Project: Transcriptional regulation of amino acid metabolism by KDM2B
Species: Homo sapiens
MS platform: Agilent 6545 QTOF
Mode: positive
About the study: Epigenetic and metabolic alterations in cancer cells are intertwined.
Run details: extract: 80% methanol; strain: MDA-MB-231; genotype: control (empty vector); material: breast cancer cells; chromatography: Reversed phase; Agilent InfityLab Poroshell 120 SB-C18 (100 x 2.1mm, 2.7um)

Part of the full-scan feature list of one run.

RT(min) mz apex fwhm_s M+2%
1.33 359.9959 1.8e5 4 -
1.33 406.9481 1.8e5 5 -
1.33 1054.3402 1.7e5 5 -
1.34 163.9761 6.7e5 5 -
1.34 772.0102 6.4e5 7 -
1.34 427.0943 4.9e5 4 -
1.34 193.1306 4.2e5 5 -
1.34 285.0684 4.0e5 9 -
1.34 789.9504 3.6e5 5 -
1.34 633.0074 2.9e5 5 -
1.34 266.8489 2.6e5 5 -
1.34 298.1002 2.5e5 3 -
1.34 228.0211 2.4e5 3 -
1.34 264.8519 2.4e5 4 -
1.34 791.9467 2.3e5 4 -
1.34 449.0760 2.3e5 5 -
1.34 384.9660 2.0e5 7 -
1.34 892.2884 1.9e5 4 -
1.36 216.9220 1.0e6 4 -
1.36 263.0864 9.9e5 5 -
1.36 731.9911 7.7e5 5 37
1.36 793.9932 7.0e5 7 -
1.36 448.9722 5.9e5 7 -
1.36 241.0786 4.5e5 5 -
1.36 119.0187 4.1e5 5 -
1.36 218.9191 4.0e5 4 -
1.36 232.0243 3.9e5 8 -
1.36 663.0419 3.6e5 3 -
1.36 589.0428 3.5e5 14 -
1.36 470.9537 3.4e5 5 -
1.36 668.0246 3.4e5 6 -
1.36 214.9684 3.1e5 7 -
1.36 178.0704 2.5e5 7 -
1.36 851.9484 2.2e5 5 -
1.36 181.9867 2.2e5 5 -
1.36 646.0433 1.7e5 7 -
1.37 175.0894 9.7e5 7 -
1.37 330.1385 6.8e5 4 -
1.37 150.0217 6.8e5 3 -
1.37 172.0033 4.8e5 4 -
1.37 226.9509 3.9e5 4 -
1.37 611.0255 3.6e5 9 -
1.37 690.0077 3.0e5 5 -
1.37 105.0034 2.9e5 10 -
1.37 242.0625 2.7e5 5 -
1.37 393.0524 2.3e5 4 -
1.37 652.5530 2.0e5 3 -
1.38 406.1314 7.9e5 4 -
1.38 189.0729 4.6e5 3 -
1.38 351.0682 3.2e5 5 -
1.39 608.0887 1.6e6 7 4
1.39 220.0808 1.4e6 7 -
1.39 573.9487 1.0e6 9 -
1.39 365.1044 6.6e5 3 -
1.39 246.0900 6.3e5 3 -
1.39 591.9591 5.8e5 4 -
1.39 255.0965 5.3e5 5 -
1.39 568.1833 4.5e5 5 -
1.39 562.0264 4.1e5 3 -
1.39 625.1139 3.8e5 10 -
1.39 190.1182 3.4e5 4 -
1.39 613.9406 2.9e5 3 -
1.39 730.2370 2.5e5 3 -
1.39 527.1575 2.5e5 5 -
1.39 671.9249 2.4e5 8 -
1.39 567.9398 2.0e5 8 -
1.39 154.0969 1.9e5 3 -
1.39 384.1484 1.7e5 5 -
1.40 577.9646 1.5e6 4 -
1.40 582.0612 1.5e6 4 -
1.40 276.1182 1.4e6 7 -
1.40 238.0375 1.3e6 4 -
1.40 231.0968 1.2e6 3 -
1.40 381.1489 9.4e5 3 -
1.40 569.9765 8.6e5 4 -
1.40 172.1203 8.3e5 3 -
1.40 899.0268 7.2e5 3 -
1.40 333.1757 6.7e5 3 -
1.40 210.0423 6.5e5 5 -
1.40 314.0840 6.2e5 3 -
1.40 547.9957 6.1e5 3 -
1.40 254.6064 6.0e5 4 -
1.40 103.0391 5.5e5 22 -
1.40 368.0216 5.3e5 4 -
1.40 216.6311 5.0e5 3 -
1.40 343.2334 4.5e5 4 -
1.40 422.0356 3.8e5 15 -
1.40 357.2487 3.7e5 5 -
1.40 773.0683 3.6e5 3 -
1.40 751.0876 3.4e5 3 -
1.40 921.0119 3.3e5 3 -
1.40 286.1039 3.0e5 3 -
1.40 405.0082 2.8e5 14 -
1.40 274.1864 2.8e5 3 -
1.40 714.5073 2.6e5 3 -
1.40 344.0673 2.5e5 3 -
1.40 442.1545 2.3e5 3 -
1.40 703.5145 2.2e5 4 -
1.40 599.9476 2.1e5 3 -
1.40 532.1851 2.1e5 3 -
1.40 507.2581 2.1e5 3 -
1.40 111.0440 2.0e5 9 -
1.40 165.1126 2.0e5 3 -
1.40 473.1196 1.9e5 3 -
1.40 725.4971 1.9e5 3 -
1.40 264.1367 1.9e5 3 -
1.40 440.0962 1.8e5 3 -
1.40 508.2077 1.8e5 3 -
1.41 228.0975 1.5e6 3 -
1.41 114.0914 1.5e6 3 -
1.41 877.0474 1.5e6 3 -
1.41 104.0708 1.4e6 3 -
1.41 855.0638 1.3e6 3 -
1.41 249.1072 1.2e6 5 -
1.41 215.0453 1.0e6 3 -
1.41 222.9969 9.2e5 3 -
1.41 176.0911 8.7e5 4 -
1.41 549.9717 6.8e5 3 -
1.41 957.0147 6.3e5 3 -
1.41 216.0298 6.0e5 4 -
1.41 526.9523 5.5e5 5 -
1.41 259.0920 5.3e5 3 -
1.41 382.1336 5.0e5 3 -
1.41 306.1291 4.6e5 3 -
1.41 363.1864 4.4e5 3 -
1.41 978.9936 3.8e5 3 -
1.41 935.0287 3.6e5 3 -
1.41 217.1179 3.5e5 3 -
1.41 200.1755 2.7e5 7 -
1.41 871.0611 2.6e5 3 -
1.41 254.1330 2.5e5 3 -
1.41 268.6093 2.5e5 3 -
1.41 233.1488 2.4e5 3 -
1.41 272.1710 2.2e5 4 -
1.41 545.9579 2.2e5 7 -
1.41 290.1335 2.1e5 3 -
1.41 236.1496 1.8e5 4 -
1.41 237.0531 1.8e5 7 -
1.41 113.0346 1.8e5 8 -
1.42 199.0320 1.6e6 3 -
1.42 347.1553 1.2e6 4 -
1.42 177.0503 8.5e5 4 -
1.42 372.5443 4.8e5 5 -
1.42 257.0738 4.3e5 4 -
1.42 893.0431 3.6e5 3 -
1.42 110.0601 3.2e5 24 -
1.42 484.1154 2.9e5 4 -
1.42 293.1696 1.9e5 3 -
1.42 915.0249 1.7e5 3 -
1.42 271.0889 1.6e5 5 -
1.43 484.2764 1.6e6 4 -
1.43 487.9952 1.4e6 5 -
1.43 220.0242 1.1e6 3 -
1.43 280.1379 1.1e6 5 -
1.43 172.9842 1.1e6 3 -
1.43 744.0810 8.8e5 4 -
1.43 152.0550 8.6e5 4 -
1.43 606.0214 8.1e5 3 -
1.43 628.0033 7.6e5 3 -
1.43 139.0863 5.4e5 12 -
1.43 499.1147 4.8e5 4 -
1.43 766.0624 3.9e5 5 -
1.43 348.1390 3.6e5 4 -
1.43 665.9817 3.4e5 3 -
1.43 552.9693 3.3e5 10 -
1.43 707.9684 3.0e5 5 -
1.43 197.0529 2.7e5 3 -
1.43 361.1714 2.6e5 3 -
1.43 774.0520 2.5e5 3 -
1.43 509.9768 2.3e5 5 -
1.43 565.9657 2.3e5 4 -
1.43 796.0319 2.0e5 2 -
1.43 437.1329 1.8e5 6 -
1.43 383.5348 1.8e5 4 -
1.43 221.0140 1.7e5 3 -
1.43 687.9630 1.7e5 3 -
1.45 205.1177 1.5e6 5 -
1.45 194.9661 1.1e6 3 -
1.45 487.1145 1.1e6 6 -
1.45 298.9503 9.8e5 5 -
1.45 356.9768 8.6e5 3 -
1.45 299.0839 6.7e5 6 -
1.45 276.9687 6.3e5 5 -
1.45 313.0138 6.2e5 3 -
1.45 242.0059 5.6e5 3 -
1.45 342.0691 4.1e5 4 -
1.45 503.0278 3.5e5 3 -
1.45 481.0462 2.9e5 3 -
1.45 350.9687 2.2e5 3 -
1.45 694.9345 2.1e5 4 -
1.45 531.9879 1.6e5 10 -
1.46 112.0505 1.2e6 3 -
1.46 369.0061 1.2e6 4 -
1.46 236.9506 3.7e5 5 -
1.46 378.9594 2.7e5 3 -
1.46 467.1357 2.3e5 5 -
1.46 260.9294 2.2e5 5 -
1.46 234.9530 2.0e5 5 -
1.46 729.9513 1.7e5 4 -
1.46 546.9916 1.6e5 3 -
1.47 104.1071 6.4e5 4 -
1.47 258.9324 6.4e5 5 -
1.47 186.0159 5.8e5 3 -
1.47 320.9322 3.9e5 5 -
1.47 310.0514 3.8e5 3 -
1.47 316.8912 2.3e5 4 -
1.48 214.0138 8.1e5 3 -
1.48 203.2224 3.7e5 5 -
1.48 290.0004 2.4e5 5 -
1.48 311.9821 2.2e5 3 -
1.48 235.9956 1.8e5 4 -
1.49 207.0427 1.6e6 3 -
1.49 229.0249 1.6e6 3 -
1.49 164.9296 1.5e6 5 -
1.49 227.0631 6.1e5 3 -
1.49 235.6333 4.4e5 4 -
1.49 138.9062 4.0e5 5 -
1.49 216.9221 3.9e5 4 -
1.49 262.9063 3.4e5 6 -
1.49 260.1963 3.4e5 4 -
1.49 249.9820 2.8e5 3 -
1.49 226.9509 2.6e5 5 -
1.49 140.9032 2.5e5 5 -
1.49 304.1605 2.4e5 3 -
1.49 208.0269 1.9e5 6 -
1.49 225.0356 1.8e5 6 -
1.49 196.8646 1.6e5 3 -
1.50 217.0675 8.8e5 4 -
1.50 173.0916 5.5e5 3 -
1.50 592.9401 4.0e5 11 -
1.50 212.1123 3.6e5 3 -
1.50 222.9138 3.1e5 6 -
1.50 628.9000 2.5e5 10 -
1.50 251.0691 2.3e5 6 -
1.50 596.8898 2.3e5 10 -
1.50 618.8720 2.1e5 8 -
1.50 259.0882 2.0e5 3 -
1.50 198.8617 1.7e5 4 -
1.51 508.1700 1.6e6 5 -
1.51 606.9184 1.3e6 13 6
1.51 237.9906 6.9e5 4 -
1.51 530.1513 6.5e5 5 -
1.51 426.9902 5.6e5 20 -
1.51 330.1302 5.5e5 5 -
1.51 391.1924 2.7e5 4 -
1.51 212.9738 2.5e5 5 -
1.51 327.0071 2.1e5 20 -
1.51 111.0441 1.9e5 16 -
1.51 552.1344 1.8e5 3 -
1.51 623.9449 1.8e5 11 -
1.51 312.1649 1.7e5 3 -
1.51 442.1210 1.6e5 3 -
1.53 233.1126 1.7e6 4 -
1.53 196.0728 1.1e6 4 -
1.53 216.0088 9.9e5 5 -
1.53 413.4165 9.1e5 118 -
1.53 220.0080 5.4e5 4 -
1.53 301.1108 5.0e5 3 -
1.53 230.1131 4.8e5 5 -
1.53 226.1042 4.5e5 4 -
1.53 257.1464 4.4e5 3 -
1.53 218.0055 4.4e5 5 -
1.53 246.1443 3.6e5 4 -
1.53 282.0085 3.5e5 3 -
1.53 275.0727 3.4e5 4 -
1.53 469.1051 2.8e5 8 -
1.53 239.9871 2.7e5 3 -
1.53 333.0876 2.2e5 3 -
1.53 310.9508 2.2e5 4 -
1.53 677.9925 1.9e5 4 -
1.53 522.0874 1.8e5 5 -
1.53 527.9548 1.8e5 10 -
1.53 292.1493 1.7e5 3 -
1.54 625.0807 4.4e5 3 -
1.54 725.1658 2.5e5 3 -
1.54 222.0055 1.9e5 4 -
1.54 95.0163 1.8e5 3 -
1.54 252.0949 1.8e5 3 -
1.54 187.0210 1.8e5 6 -
1.54 248.9509 1.7e5 4 -
1.55 717.1149 1.3e6 3 -
1.55 468.0284 9.3e5 4 -
1.55 490.0115 7.7e5 4 -
1.55 386.0248 7.6e5 3 -
1.55 739.0958 5.7e5 3 -
1.55 164.0913 5.3e5 20 -
1.55 152.0562 5.0e5 5 -
1.55 499.1148 3.6e5 5 -
1.55 511.9918 3.5e5 4 -
1.55 612.0697 3.3e5 6 -
1.55 408.0069 3.1e5 4 -
1.55 877.0456 2.7e5 3 -
1.55 538.0556 2.6e5 3 -
1.55 322.1063 2.6e5 3 -
1.55 245.0762 2.6e5 5 -
1.55 267.0578 2.5e5 4 -
1.55 761.0790 2.4e5 3 -
1.55 531.0940 2.2e5 3 -
1.55 634.0513 2.0e5 3 -
1.55 405.1980 1.9e5 3 -
1.55 380.0955 1.7e5 3 -
1.55 175.9849 1.7e5 6 -
1.55 313.1140 1.6e5 3 -
1.55 270.1175 1.6e5 7 -
1.55 899.0256 1.6e5 3 -
1.56 590.0887 5.7e5 6 -
1.56 279.1542 4.8e5 4 -
1.56 855.0652 2.9e5 4 -
1.56 288.1948 2.6e5 18 -
1.56 261.1437 2.4e5 3 -
1.56 192.1589 1.7e5 7 -
1.56 149.9606 1.7e5 6 -
1.57 360.0821 1.3e6 4 -
1.57 306.1651 5.5e5 3 -
1.57 200.0313 2.7e5 5 -
1.57 174.1272 2.5e5 33 -
1.57 241.1150 2.4e5 4 -
1.57 441.1095 1.8e5 4 -
1.57 396.0230 1.8e5 4 -
1.58 144.0653 1.2e6 6 -
1.58 374.0412 9.8e5 6 -
1.58 178.0856 7.6e5 5 -
1.58 158.9638 5.7e5 5 -
1.58 150.9684 5.5e5 20 -
1.58 132.9580 5.2e5 12 -
1.58 179.0633 5.2e5 3 -
1.58 126.0546 5.1e5 8 -
1.58 227.0419 5.0e5 3 -
1.58 412.0406 3.2e5 4 -
1.58 134.9962 3.1e5 10 -
1.58 166.0859 2.4e5 13 -
1.58 176.0913 2.3e5 3 -
1.58 83.0495 2.3e5 6 -
1.58 129.0657 2.0e5 10 -
1.58 382.0649 1.9e5 3 -
1.60 234.1440 1.0e6 3 -
1.60 207.1331 2.1e5 3 -
1.60 89.0793 1.6e5 24 -
1.61 150.0546 8.6e5 3 -
1.61 228.0970 7.7e5 3 -
1.61 104.1071 6.4e5 5 -
1.61 181.9867 2.5e5 10 -
1.61 194.1171 2.3e5 3 -
1.61 173.9845 1.8e5 10 -
1.62 659.1364 1.3e6 2 -
1.62 671.1471 1.1e6 3 -
1.62 655.1537 9.1e5 3 -
1.62 288.2019 8.5e5 3 -
1.62 190.1069 4.7e5 7 -
1.62 376.0381 3.8e5 5 -
1.62 131.0894 3.6e5 3 -
1.62 837.0650 2.5e5 2 -
1.62 244.1284 1.7e5 4 -
1.63 686.0976 1.2e6 7 -
1.63 993.1784 8.3e5 3 -
1.63 944.2401 7.3e5 7 -
1.63 645.1475 6.5e5 5 -
1.63 215.0808 6.5e5 3 -
1.63 354.0951 5.5e5 9 -
1.63 957.7200 3.4e5 6 -
1.63 867.9975 3.3e5 9 -
1.63 113.0346 1.9e5 4 -
1.63 675.1077 1.8e5 6 -
1.64 613.2123 4.7e5 4 -
1.64 631.1689 3.1e5 5 -
1.64 933.2492 2.9e5 5 -
1.64 1111.7617 2.5e5 5 -
1.64 491.1562 2.0e5 7 -
1.65 946.7286 1.1e6 3 -
1.65 142.0319 7.6e5 5 -
1.65 173.0907 4.0e5 6 -
1.65 540.1605 3.4e5 4 -
1.65 971.7013 3.1e5 3 -
1.65 1124.7393 2.7e5 3 -
1.65 181.0439 2.6e5 5 -
1.66 162.0218 1.2e6 5 -
1.66 647.1636 1.1e6 4 -
1.66 1100.2675 1.1e6 3 -
1.66 1075.8004 9.2e5 3 -
1.66 307.1015 7.1e5 3 -
1.66 245.0584 6.2e5 5 -
1.66 322.0697 6.1e5 4 -
1.66 274.1032 5.2e5 5 -
1.66 583.2024 4.8e5 5 -
1.66 247.1392 4.8e5 5 -
1.66 362.0101 3.6e5 9 -
1.66 1087.7886 3.4e5 5 -
1.66 1086.7914 2.4e5 6 -
1.66 513.0618 2.4e5 6 -
1.66 304.1138 2.4e5 5 -
1.66 196.1804 1.9e5 7 -
1.66 105.6479 1.7e5 4 -
1.67 251.0693 1.5e6 6 -
1.67 321.0852 3.7e5 6 -
1.67 269.2830 2.8e5 97 -
1.67 293.0798 2.1e5 4 -
1.67 804.1766 1.8e5 6 -
1.67 751.1130 1.6e5 9 -
1.68 231.0969 5.0e5 5 -
1.70 134.0445 1.4e6 5 -
